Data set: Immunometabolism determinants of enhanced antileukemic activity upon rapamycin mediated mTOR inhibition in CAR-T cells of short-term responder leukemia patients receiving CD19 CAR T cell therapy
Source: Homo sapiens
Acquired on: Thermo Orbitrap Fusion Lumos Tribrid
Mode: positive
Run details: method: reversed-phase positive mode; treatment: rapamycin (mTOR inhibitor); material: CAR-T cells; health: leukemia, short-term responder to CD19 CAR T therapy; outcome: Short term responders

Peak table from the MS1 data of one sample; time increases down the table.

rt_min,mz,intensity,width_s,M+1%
1.16,742.7413,8.3e5,10,-
1.16,152.0318,7.7e5,4,-
1.16,244.8964,7.0e5,5,-
1.16,265.1116,6.6e5,2,-
1.16,644.7651,6.2e5,2,-
1.16,764.7230,5.6e5,2,-
1.16,451.9973,5.0e5,3,-
1.16,387.9211,4.5e5,2,-
1.16,860.8811,4.1e5,2,-
1.16,386.1591,3.5e5,2,-
1.17,114.0661,1.7e6,2,-
1.17,352.1648,1.6e6,2,-
1.17,310.0568,1.4e6,5,-
1.17,279.0474,1.1e6,2,-
1.17,480.8422,1.0e6,9,-
1.17,600.8012,1.0e6,10,-
1.17,290.0014,8.9e5,4,-
1.17,518.7981,5.8e5,6,-
1.17,409.9601,5.2e5,4,-
1.17,225.0607,4.4e5,36,-
1.18,270.0642,2.0e6,4,6
1.18,288.0749,1.4e6,5,-
1.18,102.0549,3.8e5,5,-
1.18,378.1158,3.5e5,4,-
1.18,145.0495,2.8e5,7,-
1.19,205.0682,7.3e5,6,10
1.19,137.1325,7.0e5,10,-
1.19,291.1189,6.6e5,4,18
1.19,400.0508,4.8e5,5,-
1.19,273.1081,4.7e5,5,-
1.19,100.9884,4.1e5,7,-
1.19,252.1078,2.8e5,4,-
1.19,556.8369,2.7e5,8,-
1.20,261.0369,1.1e6,5,-
1.20,338.9017,7.2e5,8,-
1.20,123.0804,4.9e5,5,-
1.20,195.0029,3.9e5,14,-
1.20,676.7957,3.0e5,7,-
1.20,331.1113,2.7e5,6,-
1.21,698.7775,2.8e5,9,-
1.21,127.0390,2.7e5,14,-
1.23,294.1186,8.1e5,5,12
1.23,332.0952,6.6e5,5,-
1.23,276.1078,4.2e5,5,13
1.23,862.6994,3.4e5,6,-
1.23,369.0760,2.9e5,5,-
1.24,292.1029,1.0e6,5,16
1.24,347.0940,6.7e5,5,16
1.24,282.1183,2.9e5,5,-
1.25,173.0210,4.3e5,12,-
1.28,427.0950,1.9e6,5,16
1.28,218.1249,4.5e5,4,-
1.29,449.0770,7.7e5,5,18
1.29,214.0512,5.0e5,6,-
1.29,354.1693,4.3e5,4,-
1.29,138.0525,3.9e5,4,-
1.31,141.9586,5.2e5,5,-
1.31,167.0554,2.6e5,238,-
1.35,324.0592,4.4e5,6,-
1.36,203.1139,9.8e5,4,-
1.36,135.9453,3.1e5,6,-
1.37,172.9564,3.0e5,18,-
1.38,131.9298,6.2e5,17,-
1.38,252.1442,3.0e5,18,-
1.38,149.9404,2.8e5,17,-
1.39,137.1325,6.7e5,7,-
1.39,375.0954,4.0e5,38,-
1.39,101.0961,2.6e5,35,-
1.40,153.1274,1.2e6,136,-
1.40,118.9426,5.5e5,4,-
1.40,269.2485,4.6e5,197,-
1.41,245.2296,1.1e6,35,-
1.42,113.9637,1.0e6,4,-
1.42,229.1184,3.6e5,5,-
1.42,228.8990,2.7e5,14,-
1.42,272.8623,2.7e5,17,-
1.43,229.9069,3.2e5,17,-
1.43,274.0922,2.9e5,5,-
1.44,206.8907,2.7e5,10,-
1.45,193.9300,9.5e5,14,-
1.45,172.9523,3.5e5,13,-
1.45,291.9071,3.3e5,9,-
1.45,210.9328,2.7e5,21,-
1.46,113.9637,1.4e6,3,-
1.46,118.9426,1.2e6,5,-
1.47,152.0567,3.1e5,4,-
1.48,126.1363,8.1e5,2,-
1.48,128.0192,5.5e5,7,-
1.48,215.9117,5.2e5,18,-
1.48,123.0804,5.1e5,17,-
1.48,300.1055,3.8e5,6,-
1.48,173.0785,2.9e5,20,-
1.48,184.9697,2.8e5,10,-
1.49,238.9278,6.8e5,18,-
1.49,128.9507,6.6e5,7,-
1.49,196.9325,4.6e5,19,-
1.49,154.9417,2.8e5,18,-
1.50,135.9453,1.6e6,7,-
1.50,116.9662,1.1e6,9,-
1.50,224.0634,5.4e5,35,10
1.50,227.2191,3.7e5,35,-
1.51,146.0924,9.9e5,4,-
1.51,127.1397,7.6e5,2,-
1.51,137.1324,6.9e5,10,15
1.51,157.0108,4.4e5,5,-
1.52,125.9864,7.0e5,10,-
1.52,160.1332,2.7e5,6,-
1.53,135.9453,1.7e6,3,-
1.53,113.9637,1.5e6,8,-
1.53,118.9426,1.3e6,7,-
1.53,277.1031,6.4e5,4,-
1.53,110.0087,3.4e5,12,-
1.56,170.1003,1.1e6,5,-
1.57,127.1333,1.2e6,4,-
1.57,116.9660,1.1e6,2,-
1.57,251.2658,4.4e5,4,-
1.57,273.2478,3.7e5,4,-
1.57,560.0786,2.9e5,10,-
1.58,226.0614,2.9e5,5,-
1.60,126.1256,3.5e5,5,-
1.61,162.0761,1.4e6,4,8
1.61,110.0087,3.5e5,4,-
1.61,450.1722,2.7e5,3,-
1.62,128.9506,7.2e5,8,-
1.63,118.9426,1.4e6,3,-
1.63,347.0252,9.0e5,5,20
1.63,189.0734,7.8e5,4,-
1.63,446.9871,3.4e5,4,-
1.63,116.0706,2.8e5,16,-
1.64,325.0432,1.9e6,5,11
1.64,127.1398,1.8e6,3,-
1.64,392.0342,5.1e5,4,-
1.64,107.9504,4.7e5,9,-
1.64,102.9702,4.7e5,16,-
1.64,141.0910,3.7e5,113,-
1.65,163.9402,1.8e6,18,-
1.65,116.9662,1.4e6,5,-
1.65,136.0617,1.1e6,5,9
1.65,128.0192,5.5e5,32,-
1.65,136.9532,3.9e5,19,-
1.65,695.1325,3.1e5,4,-
1.65,499.9662,3.1e5,5,-
1.65,358.0674,3.0e5,13,-
1.65,236.9390,2.8e5,19,-
1.66,144.9611,4.0e5,18,-
1.66,143.9590,3.4e5,23,-
1.66,173.0785,2.7e5,10,-
1.67,137.0454,1.1e6,4,-
1.67,125.9863,7.9e5,11,-
1.67,139.1118,3.2e5,434,-
1.68,123.0552,1.9e6,2,11
1.68,118.9426,1.6e6,4,-
1.68,116.9662,1.4e6,7,-
1.68,128.9507,9.8e5,4,-
1.68,368.1555,6.0e5,5,-
1.68,169.0355,3.0e5,4,-
1.68,164.9481,3.0e5,8,-
1.68,247.1401,2.9e5,4,-
1.68,440.0851,2.8e5,4,-
1.69,242.1839,1.9e6,4,13
1.69,332.5618,1.3e6,4,26
1.69,664.1160,9.5e5,4,25
1.69,330.0730,7.4e5,4,-
1.69,158.1176,5.8e5,4,-
1.69,332.1533,5.7e5,5,-
1.69,341.1006,5.3e5,4,19
1.69,351.0966,3.9e5,4,-
1.69,206.1626,3.8e5,4,-
1.69,159.0277,3.3e5,4,-
1.69,439.0775,3.3e5,3,-
1.69,279.1600,3.0e5,4,-
1.70,113.9636,1.8e6,5,-
1.70,152.0706,5.5e5,4,-
1.70,326.1452,3.8e5,5,-
1.70,104.0528,3.3e5,4,-
1.70,207.9665,2.8e5,3,-
1.71,364.0652,1.4e6,7,-
1.71,137.1325,6.7e5,13,-
1.71,130.9664,6.6e5,34,-
1.71,170.9767,3.7e5,4,-
1.71,174.9915,2.9e5,4,-
1.71,140.9872,2.7e5,4,-
1.72,349.0542,6.5e5,7,-
1.73,102.1277,2.1e6,2,10
1.73,158.1539,3.7e5,5,-
1.74,132.0366,5.1e5,2,-
1.74,340.0025,3.3e5,3,-
1.76,130.0244,4.9e5,2,-
1.76,286.9556,2.9e5,8,-
1.77,140.0088,8.1e5,3,11
1.78,437.0753,7.9e5,6,13
1.78,303.9580,5.8e5,9,-
1.78,348.9555,4.1e5,8,-
1.78,449.0316,3.5e5,6,-
1.78,529.0349,3.5e5,5,-
1.78,112.0139,3.4e5,5,-
1.78,444.0278,3.3e5,5,-
1.79,131.0308,2.0e6,6,-
1.79,292.0054,1.7e6,8,11
1.79,402.0330,1.5e6,6,15
